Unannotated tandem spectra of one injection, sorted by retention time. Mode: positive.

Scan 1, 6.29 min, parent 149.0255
strong (>30%): 149.0235
medium (5-30%): 110.9781 121.0289 130.0065 132.0045
weak (<5%): 122.0320

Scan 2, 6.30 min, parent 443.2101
strong (>30%): 443.2035
medium (5-30%): 107.0899 129.0720 143.0704 169.1243 181.1198 193.0177 217.1894 221.0712 232.2015 245.2325 255.1518 275.2577 279.2334 317.1826 323.2591 341.2626 343.2669 351.2760 361.2563 364.3339 395.2133 404.1883 406.1853 416.0777 418.2624 440.3653 441.3915

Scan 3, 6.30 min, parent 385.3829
strong (>30%): 324.3256 385.3784
medium (5-30%): 106.0719 124.1196 131.0833 163.0775 175.1102 191.0698 228.0065 243.1864 261.2761 265.1726 276.1589 310.1125 325.2819 325.3265 326.2508 326.3370 343.1831 350.2371 353.2836 362.2220 366.2156 383.2016
weak (<5%): 268.2227

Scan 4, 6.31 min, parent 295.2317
strong (>30%): 193.1591 197.1552 277.2164
medium (5-30%): 123.0814 135.1174 137.1311 149.1333 153.1267 155.1419 165.1251 169.1233 175.1468 183.1384 194.1611 195.1371 198.1592 217.1922 231.2079 235.2089 237.2223 249.2191 257.2437 259.2009 275.2585 278.2218 279.2304 280.2288 281.0601

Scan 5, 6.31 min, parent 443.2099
strong (>30%): 443.2039
medium (5-30%): 153.0898 161.1296 165.0880 168.0710 199.1029 215.0352 249.2256 275.1256 279.2465 295.2374 301.1694 363.2458 363.3086 366.2171 376.2108 380.7012 382.0173 412.3670 429.2754
weak (<5%): 195.1226 440.3606

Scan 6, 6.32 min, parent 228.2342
strong (>30%): 228.2318
medium (5-30%): 95.0866 102.0896 106.0329 124.9582 135.1149 137.1311 145.1012 145.9359 163.9420 171.1079 179.9577 186.0547 186.9590 191.1769 194.1019 195.0698 195.1253 196.1375 204.9607 209.1992 213.0196
weak (<5%): 181.9517

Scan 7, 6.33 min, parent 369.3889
strong (>30%): 369.3844
medium (5-30%): 324.3255
weak (<5%): 101.0625 107.0857 135.1153 147.1150 155.1085 163.1129 170.9519 189.0961 197.1913 200.1534 207.1754 228.1834 229.1394 243.2295 252.1120 258.2350 268.2605 293.2076 323.1802 323.3088 324.3858 325.3264 328.2141 333.1708 342.2277 367.2585

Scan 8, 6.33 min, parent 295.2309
strong (>30%): 193.1579 277.2169
medium (5-30%): 91.0531 95.0862 109.0997 115.0528 119.0848 125.0915 127.1106 131.1104 133.1031 135.1138 137.0976 147.1148 149.1362 161.0972 169.1215 175.1483 181.1250 197.1531 198.1574 231.2078 233.1880 257.2463 259.2025 270.0214 278.2172 279.2334

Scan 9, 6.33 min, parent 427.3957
strong (>30%): 324.3264
medium (5-30%): 325.3289 427.3910
weak (<5%): 94.9635 95.0870 326.3353

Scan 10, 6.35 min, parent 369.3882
strong (>30%): 369.3844
medium (5-30%): 324.3260 325.3268
weak (<5%): 95.0856 97.1027 107.0847 123.1162 130.0518 138.9343 139.1453 141.0892 150.1375 163.0799 191.1136 209.1115 228.1174 259.2455 295.2231 323.7988 326.3318 327.1884 333.1390 343.2178 345.2076 366.1359 366.2626 367.1078 367.2831

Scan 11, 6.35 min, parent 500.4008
strong (>30%): 500.3934
medium (5-30%): 188.1213 213.1181 236.1492 237.1514 245.1402 286.9265 338.0477 359.2084 419.2315 482.3797 485.3445
weak (<5%): 123.0784 138.9671 147.0475 162.1167 183.0001 189.1234 203.9913 219.1331 235.1340 236.8229 261.1891 272.1557 324.2318 337.1454 369.1639 493.8391

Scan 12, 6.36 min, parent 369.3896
strong (>30%): 369.3849
medium (5-30%): 324.3244
weak (<5%): 125.0960 135.1153 149.1331 172.9907 183.1374 189.1453 225.1275 266.1834 268.2659 280.2208 282.1310 290.1789 297.2523 324.3823 325.3277 326.3367 327.2004 333.1546 335.0606 335.1298 347.1925 364.8486 366.7727 367.1419

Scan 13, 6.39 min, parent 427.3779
strong (>30%): 324.3259
medium (5-30%): 325.3291
weak (<5%): 123.0785 133.1008 135.0784 150.1351 190.0735 211.9242 217.2157 233.1506 257.1914 258.2511 263.1625 267.1784 282.1211 297.1427 303.1877 307.1819 315.1921 318.2421 326.3294 333.0876 357.2406 361.1820 367.2826 383.3631 395.2725 406.2773

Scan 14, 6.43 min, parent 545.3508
strong (>30%): 343.2246 545.3430
medium (5-30%): 123.1226 143.1061 155.1136 177.1136 192.1127 221.1317 232.0712 245.1497 253.1455 287.1693 291.2343 303.1925 309.1853 319.2246 329.2089 342.2158 344.2318 384.2200 403.2359 429.2653 430.2624 435.3604 462.2546 467.3239 529.3693 543.3254

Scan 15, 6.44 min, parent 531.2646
strong (>30%): 529.3475
medium (5-30%): 123.1147 133.0897 142.9370 209.0770 221.0805 221.1094 233.1522 259.1687 291.2330 295.1556 306.1094 307.1608 313.1059 333.2870 371.2027 387.2303 397.2312 405.2838 416.2936 443.4953 453.2892 453.4123 470.3081 481.0093 488.3231 513.8668 527.8416

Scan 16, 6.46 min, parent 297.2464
strong (>30%): 109.1005 111.1184 197.1537 233.2261 251.2370
medium (5-30%): 95.0860 97.1008 119.0839 123.1177 133.1024 135.1183 137.1339 149.1353 151.1502 153.0866 165.1619 167.1427 183.1771 207.1709 207.2098 209.1778 234.2285 245.2261 252.2406 253.2539 257.2489 279.2324 281.2496

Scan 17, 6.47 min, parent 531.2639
strong (>30%): 531.2576
medium (5-30%): 529.3481
weak (<5%): 133.0864 142.9401 177.1149 199.1283 239.0906 244.1578 254.1462 287.1986 291.2297 319.2326 363.2495 370.2468 383.2748 407.3335 411.3150 413.2587 415.2671 427.3062 451.2939 452.3955 453.3923 471.3068 473.3251 511.3332 528.3312 529.2364

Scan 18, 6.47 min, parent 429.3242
strong (>30%): 429.3191
medium (5-30%): 297.1799 324.3233 325.3181
weak (<5%): 105.0709 109.1012 147.1152 153.9965 161.1310 163.1105 189.0936 199.1086 204.0796 217.1865 229.2029 308.2842 319.2432 355.2257 362.2902 365.3276 369.2292 369.2971 393.3106 394.3246 409.3369 411.3264 412.2825 413.2439

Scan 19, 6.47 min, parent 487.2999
strong (>30%): 407.3373 408.3405
medium (5-30%): 124.9917 133.0860 168.1149 177.1128 213.2225 239.1499 257.2461 301.1558 319.2833 329.2135 330.2171 359.2073 409.3478 485.2890 485.3515
weak (<5%): 105.0761 111.1185 127.1480 219.1334 227.2027 236.1537 241.7994 257.1470 286.1865 340.1642 364.3138

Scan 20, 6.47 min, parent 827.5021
strong (>30%): 531.2577
medium (5-30%): 411.3082 532.2606 533.2592
weak (<5%): 142.9383 239.0835 363.2454 407.2711 412.3127 428.3158 429.3193 430.3224 451.3008 452.3086 531.3647 534.2607

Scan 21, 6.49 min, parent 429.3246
strong (>30%): 429.3189
medium (5-30%): 297.1816 324.3242 369.3016
weak (<5%): 107.0858 123.1182 129.0765 132.1164 137.0962 145.1085 161.0930 166.0528 173.0353 179.1799 189.0388 215.2003 234.2208 267.2704 277.1112 311.1994 325.3310 341.2137 370.3004 397.3029 419.8048 426.2287 427.2585 427.3841

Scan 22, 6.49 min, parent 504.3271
strong (>30%): 407.3351 424.3609
medium (5-30%): 109.0671 133.0866 135.1178 177.1709 257.2504 281.1091 292.2384 353.2611 408.3401 409.3435 425.3650 426.3683 429.3197 453.3471 485.3471 502.3652
weak (<5%): 123.0852 145.0702 175.1417 239.1462 243.1770 247.2054 299.1579 304.2065 486.3448 502.2670

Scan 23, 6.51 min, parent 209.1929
strong (>30%): 191.1786 209.1896
medium (5-30%): 95.0863 97.0675 99.0836 107.0855 109.1012 111.0807 121.1003 122.1048 123.1166 125.0959 135.1175 139.1127 149.1336 185.1149 192.1811 193.1880
weak (<5%): 93.0716 107.1042 112.0888 112.1224 125.1329 137.1323 138.1293 141.1317 149.0942 151.1160

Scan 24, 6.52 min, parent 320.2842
strong (>30%): 211.2062 285.2420
medium (5-30%): 95.0856 111.1165 212.2073 229.2156 257.2213 265.2485 281.2065 286.2451 287.2409 303.2461 305.2449
weak (<5%): 92.0624 110.1047 124.1200 137.1326 155.1433 163.1481 181.1625 193.1977 207.1440 217.1154 219.2186 235.1676 266.2775 281.1201 299.1387

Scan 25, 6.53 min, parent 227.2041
strong (>30%): 135.1165 153.1275 191.1794 209.1900
medium (5-30%): 93.0700 95.0856 97.0643 97.1003 101.0602 107.0854 109.1003 111.0809 111.1169 113.0976 115.0754 121.1012 123.1177 125.0960 125.1327 129.0909 139.1112 143.1078 149.1327 150.1357 167.1415 167.1765 192.1821 210.1939

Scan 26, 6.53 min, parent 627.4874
strong (>30%): 325.2347 326.2387 625.3147
medium (5-30%): 146.0944 301.1797 321.2400 323.2549 327.2374 329.1947 377.2179 453.2622 473.3459 474.3545 585.3688 591.3359
weak (<5%): 123.0423 124.0398 189.0442 205.0149 207.1326 209.1576 221.1420 252.0900 271.2537 322.2431 327.1921 375.2974 404.1760

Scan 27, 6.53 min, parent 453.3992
strong (>30%): 191.1805 209.1888 227.2011
medium (5-30%): 91.0656 97.0995 107.0867 109.1015 111.0790 120.0078 121.1013 123.1204 140.1156 141.1081 145.1060 149.1393 153.1289 157.1171 192.1812 210.1933 221.1923 228.2037 229.2024 243.1490 283.1772 313.1813 417.3730 435.3762 437.2664

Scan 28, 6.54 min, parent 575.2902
strong (>30%): 575.2844
medium (5-30%): 142.9387 283.1585 455.3325 491.3409 495.3200 495.3861 496.3887
weak (<5%): 131.0104 133.0887 151.0343 163.0726 177.1148 239.0827 240.0958 257.0753 265.1001 301.1696 319.2242 327.2008 363.2448 407.2758 427.3018 451.2909 471.3308 472.3391 494.3020 573.3930

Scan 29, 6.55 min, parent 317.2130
strong (>30%): 299.2575 317.2090
medium (5-30%): 105.0403 124.1240 125.1383 135.1194 142.0900 150.0628 157.1233 165.1273 167.0879 184.1370 187.1492 189.1126 189.1670 205.1944 211.2099 234.2285 245.2275 253.2549 263.1432 280.2509 281.2521 299.2061 300.2581 301.2642 315.1869 315.2260

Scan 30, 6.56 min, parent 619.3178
strong (>30%): 619.3099
medium (5-30%): 499.3605
weak (<5%): 142.9365 151.0329 195.0589 221.0710 239.0847 240.0928 243.1221 265.0992 266.0985 283.1118 287.1455 309.1273 319.2223 320.2247 321.2404 363.2458 407.2761 451.3058 455.3316 495.3410 500.3639 501.3724 515.3574 539.3542 539.4093 540.4456

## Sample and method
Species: Homo sapiens
Mass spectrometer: maXis
Preparation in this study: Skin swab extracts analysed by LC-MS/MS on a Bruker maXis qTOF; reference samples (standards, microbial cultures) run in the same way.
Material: skin swab
Data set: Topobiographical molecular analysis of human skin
